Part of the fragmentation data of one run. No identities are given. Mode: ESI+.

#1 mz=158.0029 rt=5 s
(55.935, 5),(78.997, 11),(97.008, 42),(106.992, 51),(125.003, 100),(128.951, 6),(135.945, 3),(146.961, 3)

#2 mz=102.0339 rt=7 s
(55.055, 3),(56.965, 100),(60.045, 4),(60.958, 2),(70.013, 10),(78.997, 3),(79.018, 57),(83.049, 3),(84.960, 20),(88.023, 21),(97.008, 17)

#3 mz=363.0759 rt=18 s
(133.035, 20),(151.045, 4),(159.050, 11),(171.050, 4),(175.045, 4),(177.061, 3),(189.061, 4),(199.044, 8),(201.024, 2),(201.061, 6),(203.040, 2),(207.072, 100),(208.073, 9),(227.040, 20),(228.042, 2),(229.032, 3),(245.051, 18),(271.033, 3),(289.039, 6),(317.085, 4),(319.087, 2)

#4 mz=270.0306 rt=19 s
(136.062, 3),(137.046, 6),(137.066, 3),(144.983, 4),(149.012, 5),(162.994, 36),(163.995, 5),(177.007, 7),(189.010, 42),(190.011, 5),(190.989, 6),(192.986, 3),(201.009, 3),(217.004, 7),(219.020, 35),(220.022, 5),(229.004, 7),(232.999, 4),(237.031, 21),(238.032, 4),(247.015, 100),(248.016, 16),(258.964, 3),(259.964, 6),(260.961, 5),(265.026, 67),(266.027, 10),(270.031, 3)

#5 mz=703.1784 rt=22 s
(133.035, 4),(159.050, 5),(175.045, 2),(201.061, 6),(203.040, 2),(207.072, 100),(208.073, 8),(227.040, 12),(245.051, 8),(271.030, 4),(289.040, 6),(319.087, 7),(363.078, 29),(364.080, 3)

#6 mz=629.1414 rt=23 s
(133.035, 5),(159.050, 5),(201.061, 7),(203.040, 2),(207.072, 100),(208.073, 8),(227.040, 12),(245.051, 10),(271.029, 4),(289.040, 5),(291.092, 2),(319.087, 7),(363.078, 26),(364.080, 3)

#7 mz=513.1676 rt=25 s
(133.034, 5),(159.050, 4),(175.045, 3),(177.061, 2),(189.061, 4),(191.077, 3),(201.061, 7),(203.040, 2),(207.072, 100),(208.073, 14),(209.069, 7),(227.041, 9),(245.051, 11),(263.097, 9),(264.100, 13),(265.095, 16),(271.029, 3),(289.040, 5),(291.093, 2),(319.088, 9),(345.066, 2),(363.078, 24),(364.081, 4)

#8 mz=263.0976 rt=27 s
(85.013, 2),(103.024, 12),(121.035, 4),(147.050, 25),(148.052, 2),(165.061, 9),(173.066, 8),(191.077, 28),(192.078, 2),(217.092, 100),(218.094, 10),(235.103, 7),(240.034, 2)

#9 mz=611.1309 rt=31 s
(117.055, 7),(133.035, 10),(159.050, 7),(159.065, 4),(161.066, 3),(171.050, 2),(173.066, 4),(175.045, 10),(177.061, 2),(189.061, 4),(199.043, 3),(201.061, 10),(203.040, 4),(207.072, 100),(208.073, 8),(227.040, 24),(229.020, 5),(245.051, 27),(249.082, 3),(263.061, 3),(271.029, 7),(273.082, 11),(289.039, 6),(291.092, 5),(317.085, 9),(319.087, 5),(363.079, 13),(611.140, 10)

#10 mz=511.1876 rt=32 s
(103.024, 7),(121.035, 3),(147.050, 20),(165.061, 7),(173.066, 8),(191.077, 27),(217.092, 100),(218.094, 8),(227.041, 2),(235.103, 8),(245.051, 2),(263.097, 3),(511.188, 7)

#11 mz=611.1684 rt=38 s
(133.034, 15),(145.034, 2),(151.045, 2),(161.066, 16),(171.050, 2),(173.066, 6),(179.077, 5),(199.045, 3),(201.061, 14),(207.071, 7),(217.056, 2),(227.040, 39),(228.041, 2),(229.018, 2),(245.051, 38),(245.087, 6),(246.051, 2),(263.060, 3),(271.077, 7),(273.082, 46),(274.084, 2),(291.093, 10),(317.085, 100),(318.085, 2),(335.083, 7),(409.120, 4),(477.111, 3)

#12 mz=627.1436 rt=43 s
(56.965, 3),(98.975, 3),(112.991, 9),(115.007, 4),(116.986, 3),(131.002, 38),(149.012, 62),(167.023, 15),(173.012, 9),(191.023, 10),(205.038, 3),(215.023, 24),(219.018, 7),(223.049, 7),(233.033, 28),(243.018, 70),(247.049, 8),(259.013, 3),(261.028, 40),(261.064, 30),(289.059, 100),(291.038, 12),(307.070, 13),(315.037, 3),(333.049, 72),(334.052, 3),(351.060, 10),(425.096, 8)

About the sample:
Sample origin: Homo sapiens
Instrument: Q Exactive
Study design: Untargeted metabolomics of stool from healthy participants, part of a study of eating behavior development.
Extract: ethanol-water (9:1)
Material: stool
Method: C18 RP-UHPLC, Q Exactive, positive mode
Clinical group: healthy
Dataset: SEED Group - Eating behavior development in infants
